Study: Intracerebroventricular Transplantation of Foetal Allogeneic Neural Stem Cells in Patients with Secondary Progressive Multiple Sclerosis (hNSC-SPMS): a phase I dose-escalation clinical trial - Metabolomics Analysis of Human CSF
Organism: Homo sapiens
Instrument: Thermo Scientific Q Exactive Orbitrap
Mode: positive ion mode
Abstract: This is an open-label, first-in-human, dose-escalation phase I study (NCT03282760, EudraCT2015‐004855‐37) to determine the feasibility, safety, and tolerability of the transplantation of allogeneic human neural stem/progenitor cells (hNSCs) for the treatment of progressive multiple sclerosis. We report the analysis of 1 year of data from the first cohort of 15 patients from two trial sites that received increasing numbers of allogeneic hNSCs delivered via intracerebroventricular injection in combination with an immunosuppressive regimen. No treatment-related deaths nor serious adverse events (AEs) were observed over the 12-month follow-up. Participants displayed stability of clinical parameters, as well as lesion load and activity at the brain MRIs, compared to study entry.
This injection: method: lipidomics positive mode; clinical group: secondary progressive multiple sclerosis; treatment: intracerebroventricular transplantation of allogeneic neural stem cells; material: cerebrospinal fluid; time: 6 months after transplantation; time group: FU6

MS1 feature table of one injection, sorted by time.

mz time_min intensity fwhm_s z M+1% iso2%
287.0965 1.59 1.8e5 11 - - -
254.0140 1.59 1.7e5 6 - - -
253.0160 1.59 1.6e5 7 - - -
270.0676 1.59 1.5e5 7 - - -
289.0758 1.59 1.4e5 6 - - -
308.0254 1.59 1.3e5 10 - - -
235.1176 1.59 1.2e5 10 - - -
253.9964 1.59 1.2e5 7 - - -
134.6394 1.59 1.1e5 11 - - -
194.0705 1.59 1.0e5 7 - - -
345.0672 1.59 9.8e4 10 - - -
228.1957 1.59 9.4e4 108 - - -
290.0581 1.59 8.9e4 12 - - -
438.6132 1.59 8.1e4 9 - - -
396.0695 1.59 7.8e4 14 - - -
234.0067 1.59 7.5e4 7 - - -
206.0438 1.59 7.4e4 7 - - -
195.0678 1.59 7.3e4 7 - - -
178.4752 1.59 7.2e4 7 - - -
327.0556 1.59 7.1e4 40 - - -
295.1751 1.59 7.0e4 11 - - -
327.1468 1.59 6.4e4 10 - - -
176.9848 1.59 5.8e4 9 - - -
269.9773 1.59 5.6e4 12 - - -
344.0873 1.59 5.6e4 11 - - -
308.1161 1.59 5.5e4 12 - - -
327.0947 1.59 5.4e4 57 - - -
339.0926 1.59 5.2e4 7 - - -
433.0621 1.61 1.9e5 9 1 40 75
339.2888 1.61 1.4e5 12 - - -
271.0654 1.61 1.2e5 9 - - -
255.1076 1.61 9.8e4 14 - - -
544.3388 1.61 9.1e4 7 - - -
403.2323 1.61 7.4e4 25 - - -
265.2521 1.61 6.8e4 14 - - -
515.0651 1.61 5.3e4 16 - - -
200.0956 1.61 3.6e4 12 - - -
449.0783 1.63 1.9e5 6 - - -
357.0498 1.63 1.8e5 15 1 26 -
382.0439 1.63 9.5e4 6 - - -
473.0812 1.63 8.5e4 6 - - -
411.2503 1.65 1.8e5 9 1 32 -
373.2943 1.65 1.7e5 7 - - -
390.3206 1.65 8.7e4 12 - - -
361.0071 1.65 8.7e4 10 - - -
167.0483 1.65 8.5e4 33 - - -
466.1044 1.65 8.4e4 6 - - -
447.0995 1.65 7.4e4 10 - - -
205.0857 1.65 4.3e4 16 - - -
274.2738 1.65 4.1e4 15 - - -
431.3475 1.67 8.1e4 12 - - -
204.1165 1.67 4.5e4 54 - - -
273.1671 1.67 3.1e4 14 - - -
172.1331 1.69 6.4e4 188 - - -
762.1777 1.69 3.6e4 11 - - -
128.1070 1.69 3.5e4 17 - - -
387.3100 1.71 9.4e4 4 - - -
493.0126 1.71 2.8e4 9 - - -
200.9964 1.71 2.7e4 11 - - -
558.1339 1.73 1.1e5 10 - - -
349.0001 1.73 5.1e4 30 - - -
222.0049 1.73 4.2e4 48 - - -
635.1282 1.73 4.1e4 5 - - -
383.0468 1.73 3.9e4 14 - - -
286.9964 1.73 3.6e4 6 - - -
301.0442 1.73 3.3e4 5 - - -
301.1405 1.73 3.3e4 13 - - -
331.0039 1.73 3.1e4 9 - - -
206.1749 1.73 2.8e4 10 - - -
248.0047 1.75 3.8e4 13 - - -
371.3156 1.75 2.9e4 11 - - -
561.1098 1.78 1.0e5 9 1 40 -
198.9889 1.78 3.4e4 10 - - -
369.0676 1.78 2.4e4 5 - - -
348.0385 1.78 2.4e4 8 - - -
496.3396 1.80 1.7e5 8 1 31 -
389.0149 1.80 7.6e4 51 - - -
468.3892 1.80 3.7e4 11 - - -
399.1777 1.80 3.6e4 11 - - -
521.1172 1.82 1.2e5 9 - - -
353.2664 1.82 1.1e5 6 - - -
313.2733 1.82 1.0e5 14 - - -
522.1178 1.82 7.1e4 7 - - -
523.1156 1.82 4.9e4 5 - - -
570.4574 1.82 4.1e4 14 - - -
424.3629 1.82 3.9e4 10 - - -
354.3361 1.82 3.9e4 10 - - -
162.0665 1.82 3.4e4 51 - - -
186.0857 1.82 3.4e4 46 - - -
288.9918 1.82 2.8e4 9 - - -
569.1914 1.84 1.6e5 7 - - -
536.1652 1.84 5.1e4 6 - - -
614.4821 1.84 4.2e4 13 - - -
327.1469 1.84 3.3e4 12 - - -
335.1249 1.84 3.1e4 10 - - -
279.2319 1.84 2.9e4 10 - - -
154.0975 1.84 2.6e4 97 - - -
618.1008 1.86 1.9e5 4 - - -
405.1060 1.88 1.5e5 6 - - -
422.1332 1.88 8.1e4 7 - - -
285.2421 1.90 1.8e5 6 - - -
385.2432 1.90 1.1e5 6 - - -
170.0340 1.90 9.8e4 9 - - -
526.4312 1.90 7.4e4 15 - - -
303.2526 1.90 6.9e4 9 - - -
268.0890 1.90 5.8e4 10 - - -
271.0655 1.90 4.8e4 12 - - -
179.8770 1.92 2.1e5 7 - - -
147.0657 1.92 2.1e5 14 - - -
229.0188 1.92 2.0e5 7 - - -
249.0573 1.92 2.0e5 7 - - -
540.1234 1.92 1.8e5 10 - - -
242.0726 1.92 1.7e5 9 - - -
267.0342 1.92 1.7e5 6 - - -
284.0288 1.92 1.7e5 9 - - -
208.0315 1.92 1.7e5 9 - - -
286.0991 1.92 1.7e5 9 - - -
230.0005 1.92 1.7e5 7 - - -
243.0709 1.92 1.7e5 6 - - -
250.0554 1.92 1.5e5 10 - - -
212.0805 1.92 1.5e5 7 - - -
174.0400 1.92 1.5e5 6 - - -
265.0890 1.92 1.2e5 7 - - -
230.9980 1.92 1.1e5 9 - - -
303.0545 1.92 1.1e5 9 - - -
252.1482 1.92 1.1e5 6 - - -
230.9805 1.92 1.1e5 9 - - -
289.0758 1.92 1.1e5 6 - - -
524.0974 1.92 1.1e5 6 - - -
152.0235 1.92 1.1e5 7 - - -
266.0865 1.92 1.1e5 11 - - -
177.1252 1.92 1.0e5 7 - - -
359.0623 1.92 1.0e5 12 - - -
308.0256 1.92 1.0e5 9 - - -
252.0347 1.92 1.0e5 10 - - -
125.1001 1.92 9.5e4 14 - - -
192.9797 1.92 8.6e4 9 - - -
265.0187 1.92 8.1e4 10 - - -
153.0208 1.92 7.5e4 6 - - -
567.1019 1.92 7.5e4 10 - - -
522.2039 1.92 7.3e4 12 - - -
482.4043 1.92 7.2e4 19 - - -
134.6392 1.92 6.7e4 9 - - -
285.0443 1.92 6.7e4 9 - - -
650.4377 1.92 6.5e4 12 - - -
203.0763 1.92 6.1e4 82 - - -
235.1176 1.92 5.8e4 7 - - -
208.0398 1.92 5.8e4 11 - - -
536.2195 1.92 5.6e4 11 - - -
270.0683 1.92 5.6e4 12 - - -
670.2420 1.92 5.5e4 12 - - -
247.0113 1.92 5.5e4 7 - - -
147.0624 1.92 5.2e4 11 - - -
307.0123 1.92 4.9e4 17 - - -
193.0501 1.92 4.8e4 7 - - -
178.4752 1.92 4.6e4 6 - - -
545.0792 1.92 4.4e4 7 - - -
168.1018 1.92 4.3e4 28 - - -
228.1594 1.92 4.2e4 74 - - -
438.6124 1.92 4.0e4 7 - - -
286.0089 1.92 3.9e4 12 - - -
248.9817 1.92 3.7e4 7 - - -
373.0794 1.94 2.0e5 14 1 35 27
499.1277 1.94 1.3e5 5 - - -
354.2846 1.94 1.0e5 71 - - -
187.1442 1.94 3.2e4 117 - - -
200.0229 1.94 2.6e4 16 - - -
341.0168 1.96 1.9e5 10 1 22 -
438.3784 1.96 7.7e4 15 - - -
433.0838 1.96 5.0e4 5 - - -
363.2531 1.96 2.9e4 10 - - -
394.3520 1.96 2.8e4 11 - - -
282.0135 1.96 2.6e4 10 - - -
545.1203 1.98 2.1e5 9 1 56 36
447.0996 1.98 2.1e5 5 1 32 -
547.2245 1.98 1.1e5 4 - - -
523.0685 1.98 9.8e4 9 - - -
561.0967 1.98 8.6e4 6 - - -
475.0939 1.98 8.1e4 5 - - -
401.0755 1.98 7.8e4 9 - - -
326.9646 1.98 6.7e4 5 - - -
382.0437 1.98 5.8e4 14 - - -
352.3203 1.98 4.2e4 15 - - -
277.1757 1.98 3.6e4 33 - - -
420.1533 2.00 1.2e5 6 - - -
491.1250 2.00 5.3e4 9 - - -
239.0759 2.00 4.6e4 7 - - -
128.1071 2.00 2.6e4 62 - - -
471.0601 2.02 1.6e5 9 1 35 -
466.1044 2.02 1.1e5 8 - - -
690.1396 2.02 8.9e4 5 - - -
420.3315 2.02 4.7e4 39 - - -
531.2733 2.02 4.0e4 9 - - -
594.1579 2.05 1.1e5 6 - - -
248.0046 2.05 2.8e4 41 - - -
390.0166 2.05 2.0e4 6 - - -
593.1571 2.07 1.7e5 5 - - -
310.3103 2.07 9.2e4 8 - - -
613.1660 2.07 7.8e4 10 - - -
496.4205 2.07 4.8e4 13 - - -
452.3944 2.07 4.6e4 11 - - -
540.4469 2.07 3.5e4 8 - - -
204.9934 2.07 2.9e4 71 - - -
558.1352 2.09 1.3e5 5 - - -
381.2969 2.09 4.0e4 5 - - -
341.3052 2.09 3.6e4 36 - - -
335.1252 2.09 2.5e4 49 - - -
286.0785 2.09 2.4e4 17 - - -
303.1135 2.09 1.9e4 14 - - -
387.3100 2.11 9.0e4 8 - - -
399.3465 2.11 2.9e4 53 - - -
279.2319 2.11 2.8e4 43 - - -
355.2848 2.11 2.4e4 17 - - -
185.1286 2.11 2.2e4 77 - - -
301.2110 2.13 4.9e4 6 - - -
278.2451 2.13 2.3e4 9 - - -
153.1023 2.13 2.1e4 83 - - -
393.2892 2.15 1.5e5 6 - - -
654.3308 2.15 1.2e5 6 - - -
637.3042 2.15 1.1e5 6 - - -
614.1425 2.15 7.5e4 9 1 59 -
336.3260 2.15 6.8e4 13 - - -
354.3360 2.15 6.6e4 10 - - -
695.3575 2.15 4.3e4 5 - - -
430.3890 2.15 3.9e4 10 - - -
412.3890 2.15 3.5e4 13 - - -
299.2576 2.15 2.8e4 18 - - -
313.1435 2.15 2.6e4 163 - - -
451.3437 2.15 2.6e4 6 - - -
199.0753 2.15 2.0e4 10 - - -
160.0166 2.15 1.6e4 10 - - -
316.0923 2.17 1.3e5 9 - - -
581.1146 2.17 1.2e5 6 1 51 -
317.0891 2.17 1.0e5 8 - - -
536.1659 2.17 5.2e4 9 - - -
454.2919 2.17 3.7e4 5 - - -
190.0497 2.17 3.5e4 5 - - -
376.3177 2.17 2.6e4 14 - - -
168.0371 2.17 2.4e4 8 - - -
632.1701 2.19 1.3e5 5 - - -
635.1269 2.19 8.5e4 8 - - -
259.1903 2.19 5.6e4 6 - - -
468.3896 2.19 2.1e4 56 - - -
353.2663 2.22 1.5e5 8 - - -
618.1008 2.22 1.3e5 5 - - -
619.1002 2.22 8.5e4 6 1 57 -
331.2837 2.22 4.0e4 9 - - -
222.0550 2.22 2.1e4 13 - - -
261.1201 2.22 1.7e4 13 - - -
705.2125 2.24 1.8e5 6 - - -
171.1128 2.26 2.5e4 87 - - -
499.1280 2.28 1.9e5 6 1 39 -
535.1995 2.28 1.2e5 6 - - -
545.0796 2.28 5.6e4 12 - - -
297.2425 2.28 2.5e4 75 - - -
540.1238 2.30 2.1e5 10 1 49 28
360.3236 2.30 1.6e5 8 1 24 -
525.0946 2.30 7.7e4 12 - - -
321.3153 2.30 6.5e4 7 - - -
522.2043 2.30 4.6e4 7 - - -
301.1410 2.30 2.3e4 31 - - -
478.2798 2.30 2.2e4 8 - - -
218.1750 2.30 2.0e4 13 - - -
256.1840 2.30 2.0e4 12 - - -
545.1208 2.34 1.9e5 7 - - -
547.2246 2.34 1.8e5 7 1 47 25
467.1247 2.34 1.8e5 7 - - -
447.0996 2.34 1.7e5 7 - - -
489.1461 2.34 1.6e5 9 - - -
433.1380 2.34 1.5e5 9 1 35 -
523.1879 2.34 1.4e5 7 1 44 -
484.1514 2.34 1.4e5 7 - - -
419.3154 2.34 1.2e5 10 1 22 -
546.1216 2.34 1.1e5 7 - - -
341.0169 2.34 1.0e5 7 - - -
475.0945 2.34 1.0e5 7 1 36 -
486.1451 2.34 9.7e4 7 - - -
690.1396 2.34 9.0e4 13 1 63 49
547.1185 2.34 8.7e4 5 - - -
561.0983 2.34 8.7e4 7 - - -
605.1784 2.34 7.8e4 7 - - -
401.0754 2.34 7.4e4 9 - - -
326.9653 2.34 7.1e4 7 - - -
360.0280 2.34 6.8e4 9 - - -
523.0686 2.34 6.5e4 7 - - -
567.1176 2.34 6.2e4 5 - - -
487.1671 2.34 5.9e4 7 - - -
606.1792 2.34 5.0e4 4 - - -
627.1604 2.34 4.6e4 5 - - -
361.0246 2.34 4.5e4 8 - - -
173.1286 2.34 4.4e4 121 - - -
475.1853 2.34 4.3e4 5 - - -
363.2530 2.34 4.2e4 10 - - -
250.1776 2.34 3.8e4 66 - - -
441.2967 2.34 3.5e4 7 - - -
491.1443 2.34 3.5e4 8 - - -
382.0441 2.34 3.2e4 18 - - -
449.0966 2.34 3.2e4 7 - - -
433.0654 2.34 3.1e4 10 - - -
392.0909 2.34 2.8e4 12 - - -
379.1305 2.34 2.4e4 64 - - -
369.3842 2.34 1.8e4 9 - - -
397.1415 2.34 1.7e4 12 - - -
642.2098 2.37 1.1e5 8 1 47 -
444.3800 2.37 2.8e4 7 - - -
400.1806 2.37 1.8e4 9 - - -
140.1046 2.37 1.8e4 33 - - -
611.1677 2.39 2.1e5 8 1 57 44
593.1576 2.39 2.0e5 8 1 54 28
649.1245 2.39 1.5e5 5 1 60 38
656.2258 2.39 8.8e4 5 1 59 -
776.2318 2.41 1.4e5 7 1 64 -
474.2681 2.41 2.2e4 56 - - -
306.2767 2.43 3.2e4 9 - - -
154.1201 2.43 2.4e4 54 - - -
597.2242 2.43 1.8e4 34 - - -
286.0995 2.43 1.7e4 21 - - -
310.3105 2.45 1.4e5 10 1 22 -
157.0973 2.45 2.0e4 60 - - -
186.1489 2.45 2.0e4 46 - - -
331.0042 2.45 1.5e4 5 - - -
381.2975 2.47 6.0e4 9 - - -
471.0190 2.47 1.7e4 12 - - -
609.2182 2.50 1.2e5 5 1 47 -
614.1428 2.50 7.9e4 9 1 53 48
445.2335 2.50 2.0e4 31 - - -
159.0190 2.50 1.7e4 5 - - -
447.3469 2.52 1.4e5 9 1 31 -
635.1282 2.52 7.0e4 7 - - -
469.3290 2.52 3.7e4 7 - - -
281.9520 2.52 1.6e4 26 - - -
803.5428 2.54 1.1e5 7 1 51 -
436.3422 2.54 1.1e5 10 1 23 -
595.1365 2.54 8.2e4 8 1 42 37
251.1279 2.54 7.5e4 18 - - -
261.1485 2.54 6.8e4 10 - - -
495.2697 2.54 6.6e4 10 1 28 -
850.2502 2.54 4.3e4 7 - - -
464.3735 2.54 3.9e4 10 - - -
190.0499 2.54 3.7e4 9 - - -
454.2927 2.54 3.2e4 12 - - -
764.1786 2.54 2.4e4 60 - - -
425.3633 2.54 1.5e4 7 - - -
706.2103 2.56 7.3e4 8 1 32 -
492.4049 2.56 4.6e4 12 - - -
707.1701 2.56 3.5e4 8 - - -
301.2374 2.56 2.8e4 7 - - -
230.1751 2.56 1.8e4 23 - - -
259.1905 2.58 5.9e4 8 - - -
671.2451 2.63 2.0e4 53 - - -
686.1807 2.63 1.7e4 33 - - -
312.3261 2.65 5.5e4 9 - - -
360.3237 2.67 2.1e5 9 1 27 -
642.2101 2.67 9.1e4 7 1 54 41
321.3153 2.67 8.0e4 9 - - -
396.3949 2.67 3.0e4 14 - - -
598.2001 2.67 1.5e4 16 - - -
776.2322 2.69 1.8e5 7 1 68 48
817.2585 2.69 1.6e5 7 - - -
818.2589 2.69 1.4e5 7 1 70 36
368.4252 2.69 4.2e4 12 - - -
203.0933 2.69 2.5e4 16 - - -
683.2367 2.69 2.4e4 5 - - -
419.3156 2.71 1.3e5 10 1 30 -
477.3689 2.71 3.6e4 8 - - -
441.2972 2.71 3.5e4 10 - - -
744.2623 2.71 2.2e4 25 - - -
590.4267 2.71 1.4e4 8 - - -
255.1955 2.71 1.2e4 9 - - -
449.1146 2.71 1.2e4 13 - - -
633.1917 2.74 1.7e4 26 - - -
459.2854 2.76 2.1e4 53 - - -
540.4470 2.76 1.1e4 12 - - -
366.3733 2.78 1.0e5 12 1 24 -
433.3315 2.78 4.0e4 10 - - -
763.1796 2.78 3.2e4 65 - - -
399.2275 2.78 1.4e4 21 - - -
496.4208 2.78 1.3e4 14 - - -
327.2531 2.80 1.4e4 10 - - -
891.2774 2.82 6.3e4 5 1 68 71
850.2511 2.82 4.0e4 5 1 70 -
507.2860 2.82 1.5e4 25 - - -
357.1402 2.82 1.2e4 10 - - -
505.4003 2.84 5.3e4 9 1 37 -
469.3291 2.84 3.5e4 9 - - -
340.3575 2.84 3.2e4 5 - - -
519.3436 2.84 2.5e4 56 - - -
424.3636 2.84 1.6e4 35 - - -
158.1540 2.84 1.1e4 12 - - -
447.3469 2.87 1.8e5 9 1 32 -
610.1842 2.87 1.5e4 23 - - -
425.3628 2.89 2.2e4 9 - - -
461.3622 2.89 1.7e4 7 - - -
663.4535 2.93 1.7e5 8 - - -
764.5738 2.93 2.6e4 8 - - -
186.0857 2.95 2.3e4 35 - - -
202.0561 2.95 2.0e4 38 - - -
551.6321 2.97 2.6e4 7 - - -
199.9990 3.00 1.3e5 178 - - -
264.1722 3.00 1.2e5 47 - - -
